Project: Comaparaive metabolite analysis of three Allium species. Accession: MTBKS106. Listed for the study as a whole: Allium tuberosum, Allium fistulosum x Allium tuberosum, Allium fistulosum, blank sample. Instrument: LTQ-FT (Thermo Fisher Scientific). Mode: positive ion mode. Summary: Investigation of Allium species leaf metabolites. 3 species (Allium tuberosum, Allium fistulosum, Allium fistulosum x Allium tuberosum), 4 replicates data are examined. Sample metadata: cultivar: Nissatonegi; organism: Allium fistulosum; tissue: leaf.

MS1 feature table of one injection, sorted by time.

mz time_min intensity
756.574 49.90 5.1e4
611.159 49.90 2.4e4
810.939 49.90 2.1e4
1020.224 49.90 1.6e4
376.027 49.90 1.5e4
266.233 49.92 1.6e4
611.170 49.95 1.1e5
382.030 49.95 2.9e4
628.185 49.95 2.8e4
1093.849 49.95 1.9e4
1124.726 49.95 1.6e4
519.140 49.97 1.1e5
463.126 49.97 6.8e4
371.102 49.97 3.5e4
537.159 49.97 2.8e4
644.209 49.97 1.8e4
685.190 50.00 5.2e4
816.218 50.00 1.9e4
810.890 50.00 1.8e4
553.264 50.00 1.4e4
797.165 50.00 1.4e4
308.002 50.02 2.7e4
599.401 50.02 2.3e4
540.147 50.02 1.9e4
1364.836 50.04 6.3e4
595.157 50.04 1.8e4
465.122 50.04 1.5e4
1140.624 50.07 2.9e4
608.270 50.07 1.6e4
667.165 50.07 1.4e4
465.128 50.09 1.1e5
609.293 50.09 1.1e5
615.395 50.09 1.6e4
1068.847 50.09 1.5e4
539.626 50.12 1.6e4
627.380 50.12 1.5e4
633.417 50.12 1.5e4
1366.843 50.14 2.6e4
464.125 50.14 2.1e4
615.407 50.16 6.0e4
1101.666 50.16 1.8e4
1253.540 50.16 1.5e4
491.798 50.19 2.0e4
491.296 50.19 1.6e4
810.874 50.19 1.6e4
614.165 50.19 1.6e4
1282.740 50.21 2.4e4
638.442 50.21 1.9e4
741.530 50.21 1.7e4
1102.669 50.24 1.5e4
236.185 50.26 1.0e5
618.432 50.26 1.9e4
619.438 50.29 9.8e4
944.644 50.29 2.5e4
810.373 50.29 2.1e4
1068.843 50.29 2.0e4
602.419 50.29 1.9e4
619.427 50.29 1.6e4
541.283 50.31 3.0e4
1364.779 50.31 1.7e4
553.262 50.31 1.5e4
520.146 50.31 1.3e4
463.143 50.33 2.0e4
619.520 50.33 1.4e4
308.001 50.36 4.7e4
382.030 50.36 3.7e4
601.416 50.36 2.6e4
464.125 50.36 1.7e4
782.557 50.38 7.9e4
602.431 50.38 6.2e4
563.469 50.38 2.2e4
811.405 50.38 1.7e4
491.296 50.41 2.6e4
725.523 50.41 2.1e4
962.672 50.41 1.5e4
702.538 50.41 1.5e4
756.573 50.43 4.8e4
756.528 50.43 3.5e4
311.995 50.43 1.9e4
810.887 50.43 1.8e4
756.506 50.43 1.4e4
463.126 50.46 5.8e4
630.183 50.46 1.3e4
1132.746 50.48 2.4e4
600.422 50.48 1.4e4
781.582 50.51 4.8e4
904.604 50.51 2.4e4
480.158 50.51 2.2e4
779.232 50.51 1.6e4
614.166 50.53 1.6e4
619.520 50.53 1.4e4
619.532 50.55 9.3e4
963.113 50.55 1.8e4
1093.847 50.55 1.4e4
782.558 50.58 7.2e4
584.420 50.58 2.0e4
792.247 50.58 1.6e4
887.578 50.58 1.5e4
1123.755 50.58 1.5e4
960.667 50.60 6.8e4
609.313 50.60 1.6e4
376.026 50.60 1.5e4
308.001 50.63 3.5e4
810.374 50.63 1.5e4
965.623 50.65 2.3e4
627.380 50.65 1.6e4
1281.738 50.65 1.5e4
377.042 50.68 1.0e5
381.036 50.68 4.9e4
943.640 50.68 4.4e4
1364.773 50.68 1.6e4
961.669 50.70 4.2e4
1124.725 50.70 2.0e4
1068.845 50.73 2.4e4
818.416 50.73 1.8e4
629.183 50.73 1.6e4
702.201 50.78 2.8e4
797.166 50.78 1.7e4
811.405 50.83 2.9e4
1069.847 50.83 2.0e4
781.516 50.83 1.7e4
810.341 50.83 1.5e4
539.139 50.85 1.4e4
1139.621 50.88 4.2e4
594.158 50.88 2.6e4
609.240 50.88 2.0e4
1101.665 50.88 1.8e4
812.422 50.88 1.7e4
628.207 50.90 2.1e4
782.591 50.90 2.0e4
611.159 50.93 2.0e4
781.532 50.93 1.9e4
627.380 50.93 1.8e4
537.143 50.95 3.9e4
609.240 50.95 2.0e4
541.283 50.95 2.0e4
1365.779 50.95 1.4e4
613.177 50.98 1.4e4
553.263 51.00 1.8e4
817.213 51.00 1.3e4
371.102 51.03 3.4e4
686.189 51.03 2.5e4
357.337 51.03 2.2e4
280.249 51.03 1.3e4
583.417 51.05 5.1e4
376.031 51.05 4.8e4
701.400 51.05 2.3e4
927.273 51.05 1.4e4
336.327 51.05 1.4e4
667.179 51.08 1.1e5
382.030 51.08 3.4e4
734.572 51.08 1.7e4
538.141 51.08 1.3e4
379.039 51.11 1.1e5
609.302 51.11 5.5e4
610.296 51.11 3.9e4
555.184 51.11 2.6e4
556.165 51.11 1.7e4
1254.545 51.11 1.7e4
1015.309 51.13 1.4e4
629.206 51.16 1.7e4
658.513 51.16 1.5e4
742.198 51.18 3.2e4
810.376 51.18 1.9e4
540.147 51.18 1.8e4
628.208 51.21 2.4e4
519.132 51.21 2.2e4
617.422 51.26 1.1e5
601.427 51.26 6.7e4
618.423 51.26 4.1e4
382.030 51.26 3.0e4
732.549 51.26 2.5e4
470.358 51.26 2.0e4
615.406 51.29 4.5e4
1120.138 51.29 2.5e4
308.001 51.32 4.5e4
628.185 51.32 3.1e4
1123.720 51.32 2.7e4
635.432 51.32 1.9e4
850.235 51.32 1.3e4
704.213 51.34 6.7e4
609.314 51.34 2.2e4
781.542 51.34 1.5e4
611.159 51.37 2.0e4
810.874 51.37 1.4e4
378.029 51.42 5.3e4
593.160 51.42 5.2e4
520.139 51.45 3.4e4
380.028 51.45 3.3e4
703.216 51.47 9.8e4
537.159 51.47 2.3e4
379.039 51.50 1.1e5
589.485 51.50 3.7e4
570.459 51.50 1.9e4
1077.295 51.50 1.8e4
965.300 51.50 1.7e4
667.166 51.50 1.7e4
538.141 51.50 1.6e4
725.142 51.50 1.4e4
382.030 51.53 3.2e4
743.195 51.53 3.0e4
669.175 51.53 2.8e4
872.186 51.53 1.6e4
628.184 51.55 2.9e4
930.620 51.55 2.5e4
614.487 51.55 2.4e4
810.938 51.55 1.7e4
1086.331 51.55 1.5e4
1140.700 51.58 2.1e4
519.148 51.58 1.4e4
538.150 51.61 6.2e4
1123.719 51.61 2.7e4
553.263 51.61 2.2e4
595.157 51.61 2.0e4
968.601 51.61 1.8e4
611.289 51.63 6.9e4
309.998 51.63 4.5e4
631.192 51.63 2.3e4
811.406 51.63 1.9e4
308.001 51.66 4.7e4
951.574 51.66 2.7e4
569.193 51.66 2.5e4
780.540 51.66 2.4e4
681.563 51.69 1.7e4
1254.545 51.69 1.5e4
593.149 51.69 1.5e4
741.198 51.72 6.1e4
668.178 51.72 4.4e4
607.267 51.72 2.5e4
641.575 51.72 1.6e4
614.166 51.72 1.5e4
556.174 51.74 7.2e4
311.995 51.74 2.1e4
541.284 51.74 1.7e4
378.029 51.77 4.3e4
235.185 51.77 2.2e4
667.166 51.77 1.3e4
554.169 51.80 3.5e4
889.239 51.80 1.9e4
610.307 51.80 1.9e4
641.273 51.80 1.4e4
376.045 51.82 5.3e4
381.036 51.82 4.9e4
537.159 51.82 1.9e4
376.049 51.82 1.7e4
308.001 51.85 4.8e4
554.186 51.85 2.4e4
965.255 51.85 2.2e4
610.296 51.88 4.7e4
810.437 51.88 2.3e4
311.995 51.88 1.7e4
381.036 51.91 4.4e4
778.232 51.91 4.2e4
630.182 51.91 1.9e4
816.218 51.91 1.8e4
812.424 51.91 1.5e4
733.553 51.91 1.5e4
553.263 51.93 1.8e4
555.168 51.93 1.5e4
610.275 51.96 7.7e4
557.173 51.96 2.0e4
732.549 51.99 3.0e4
1176.704 51.99 2.5e4
704.198 51.99 1.9e4
519.132 51.99 1.8e4
707.171 51.99 1.3e4
628.218 51.99 1.3e4
1271.736 52.02 3.0e4
1340.848 52.02 1.8e4
608.270 52.02 1.5e4
642.200 52.02 1.5e4
379.039 52.05 1.1e5
702.202 52.05 3.1e4
927.274 52.05 1.8e4
526.433 52.05 1.5e4
1075.314 52.08 1.6e4
716.217 52.08 1.4e4
649.127 52.11 2.9e4
960.601 52.11 2.8e4
815.217 52.11 2.5e4
576.106 52.11 1.4e4
963.257 52.14 3.4e4
1254.543 52.14 2.0e4
966.256 52.14 1.5e4
1126.695 52.17 3.3e4
776.219 52.17 1.9e4
482.407 52.17 1.7e4
1495.781 52.17 1.6e4
612.177 52.17 1.4e4
401.285 52.20 4.8e4
379.039 52.23 1.1e5
1123.647 52.23 1.0e5
308.001 52.23 4.6e4
378.029 52.23 4.4e4
1003.251 52.23 3.2e4
872.186 52.23 2.9e4
618.425 52.23 1.7e4
1124.758 52.23 1.6e4
641.574 52.23 1.5e4
725.142 52.23 1.4e4
382.030 52.26 2.8e4
1139.696 52.26 2.5e4
739.356 52.26 2.3e4
813.376 52.26 2.1e4
810.940 52.26 1.8e4
1002.292 52.26 1.6e4
716.233 52.28 1.0e5
797.166 52.28 4.6e4
945.206 52.28 4.1e4
371.102 52.28 3.8e4
1022.223 52.28 3.2e4
554.187 52.28 1.5e4
716.571 52.28 1.5e4
897.633 52.28 1.5e4
1272.741 52.31 2.7e4
792.248 52.31 2.6e4
1074.313 52.31 2.0e4
1039.322 52.31 1.9e4
829.512 52.31 1.6e4
818.918 52.31 1.5e4
539.621 52.31 1.4e4
871.186 52.34 3.7e4
1093.245 52.34 2.7e4
866.267 52.34 2.2e4
1005.250 52.34 2.1e4
873.183 52.34 2.0e4
797.402 52.34 1.8e4
1020.225 52.37 5.9e4
1019.225 52.37 5.6e4
575.107 52.37 3.6e4
723.146 52.37 3.1e4
1253.540 52.37 2.3e4
541.283 52.37 1.9e4
569.192 52.37 1.9e4
799.162 52.37 1.9e4
719.229 52.37 1.4e4
777.236 52.40 6.2e4
717.232 52.40 4.6e4
371.102 52.40 2.7e4
779.233 52.40 2.1e4
553.598 52.40 1.8e4
853.252 52.40 1.4e4
702.230 52.43 1.8e4
704.226 52.46 1.4e4
816.989 52.49 4.0e4
818.987 52.49 2.2e4
890.238 52.49 1.7e4
812.995 52.49 1.6e4
1012.282 52.49 1.4e4
961.591 52.55 4.1e4
705.212 52.55 2.4e4
1040.322 52.55 1.7e4
1279.722 52.58 2.8e4
977.566 52.58 2.4e4
1023.563 52.58 1.6e4
1316.643 52.61 1.5e4
489.782 52.64 3.2e4
311.995 52.64 1.5e4
959.085 52.67 6.8e4
378.029 52.67 3.6e4
619.438 52.67 2.3e4
1428.391 52.67 1.6e4
617.422 52.70 1.1e5
617.411 52.70 2.0e4
391.285 52.70 1.5e4
489.281 52.73 6.4e4
939.609 52.73 6.3e4
1132.746 52.73 3.4e4
615.489 52.73 3.0e4
1009.663 52.73 2.9e4
656.527 52.73 1.8e4
1026.678 52.73 1.5e4
777.538 52.73 1.3e4
777.555 52.75 1.1e5
958.583 52.75 5.8e4
376.043 52.75 5.2e4
382.030 52.75 2.2e4
1173.785 52.75 1.4e4
1023.678 52.78 1.5e4
308.001 52.81 3.4e4
470.359 52.81 2.6e4
642.200 52.81 1.5e4
970.651 52.83 4.3e4
371.102 52.83 2.9e4
956.609 52.83 1.7e4
667.166 52.83 1.4e4
957.640 52.86 7.7e4
237.188 52.86 1.5e4
1010.667 52.89 1.7e4
1216.532 52.94 1.5e4
814.991 52.96 3.2e4
607.315 52.96 2.0e4
610.296 52.99 2.6e4
645.250 52.99 1.7e4
1213.585 52.99 1.7e4
608.308 53.01 3.0e4
1215.529 53.01 1.9e4
553.263 53.01 1.7e4
311.995 53.01 1.5e4
941.290 53.01 1.4e4
